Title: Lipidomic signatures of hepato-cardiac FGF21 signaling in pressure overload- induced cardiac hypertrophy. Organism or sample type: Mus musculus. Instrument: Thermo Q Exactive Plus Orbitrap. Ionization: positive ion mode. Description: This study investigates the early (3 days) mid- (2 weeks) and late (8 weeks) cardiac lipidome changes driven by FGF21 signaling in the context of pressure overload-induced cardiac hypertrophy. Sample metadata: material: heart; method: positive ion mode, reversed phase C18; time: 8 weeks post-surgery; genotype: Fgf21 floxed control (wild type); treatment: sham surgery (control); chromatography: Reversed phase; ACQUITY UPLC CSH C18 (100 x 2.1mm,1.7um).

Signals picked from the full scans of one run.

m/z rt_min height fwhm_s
209.176 14.24 6.6e5 338
228.134 14.24 6.5e5 45
236.212 14.24 6.4e5 76
276.226 14.24 6.3e5 22
238.199 14.24 5.8e5 25
193.161 14.24 5.7e5 11
240.215 14.30 8.5e5 371
154.142 14.33 7.8e5 407
223.155 14.33 6.7e5 16
272.176 14.36 6.3e5 21
256.191 14.36 6.3e5 58
257.150 14.36 6.2e5 22
252.179 14.39 6.7e5 47
171.113 14.39 6.1e5 54
193.145 14.45 7.3e5 367
307.249 14.45 6.8e5 14
317.234 14.48 7.2e5 76
236.140 14.48 6.4e5 16
308.197 14.51 6.1e5 11
188.165 14.54 6.4e5 58
800.725 14.57 9.2e5 24
249.179 14.57 8.0e5 261
152.127 14.57 7.2e5 103
238.203 14.60 1.1e6 407
243.186 14.60 1.0e6 176
152.144 14.60 8.9e5 142
293.245 14.60 8.3e5 18
304.202 14.63 7.3e5 100
275.175 14.63 6.9e5 52
529.415 14.63 6.3e5 14
261.215 14.66 7.5e5 106
276.226 14.72 6.0e5 11
193.161 14.75 6.9e5 11
317.234 14.75 6.5e5 9
223.155 14.75 6.1e5 11
224.184 14.81 9.0e5 374
279.182 14.84 6.4e5 23
285.181 14.90 7.8e5 110
236.212 14.90 6.9e5 16
155.155 14.90 6.7e5 25
335.244 14.93 7.0e5 54
256.166 14.93 6.1e5 39
170.137 14.99 6.5e5 25
220.133 15.02 8.3e5 422
213.168 15.02 7.5e5 382
396.332 15.05 7.4e5 27
284.212 15.05 7.3e5 16
310.224 15.05 7.2e5 29
224.187 15.05 6.8e5 14
197.184 15.05 6.0e5 9
188.165 15.08 8.3e5 13
163.087 15.11 7.4e5 31
305.245 15.11 5.9e5 18
307.249 15.14 8.1e5 15
178.108 15.14 7.5e5 40
193.097 15.14 6.9e5 21
238.202 15.17 1.2e6 86
749.546 15.17 9.4e5 260
300.207 15.17 8.6e5 41
187.123 15.17 7.9e5 33
253.210 15.17 7.2e5 110
280.238 15.21 6.5e5 14
793.573 15.32 7.3e5 50
283.202 15.35 8.4e5 56
173.108 15.35 8.3e5 117
209.184 15.38 9.4e5 314
269.197 15.38 9.3e5 365
266.198 15.38 8.7e5 502
321.254 15.38 8.0e5 23
283.238 15.38 7.9e5 178
284.212 15.38 7.3e5 14
285.334 15.41 1.1e6 131
237.124 15.41 9.4e5 79
310.224 15.41 8.6e5 46
255.182 15.41 8.1e5 20
212.148 15.41 8.1e5 150
279.182 15.41 7.0e5 13
159.113 15.41 6.8e5 21
254.150 15.45 9.6e5 205
317.245 15.45 8.5e5 58
276.226 15.45 7.8e5 25
880.622 15.47 1.0e6 357
178.159 15.47 8.2e5 432
793.572 15.56 7.6e5 21
157.097 15.59 7.7e5 30
157.170 15.62 8.9e5 113
183.121 15.62 7.8e5 202
266.139 15.65 1.2e6 356
617.467 15.65 1.1e6 206
291.237 15.65 1.1e6 39
228.179 15.65 1.0e6 355
335.244 15.65 8.4e5 37
800.725 15.68 1.2e6 37
340.394 15.68 1.0e6 71
159.092 15.68 8.5e5 143
262.203 15.68 8.2e5 32
313.212 15.68 8.0e5 21
279.182 15.68 7.9e5 11
202.180 15.68 7.0e5 16
152.144 15.71 7.6e5 18
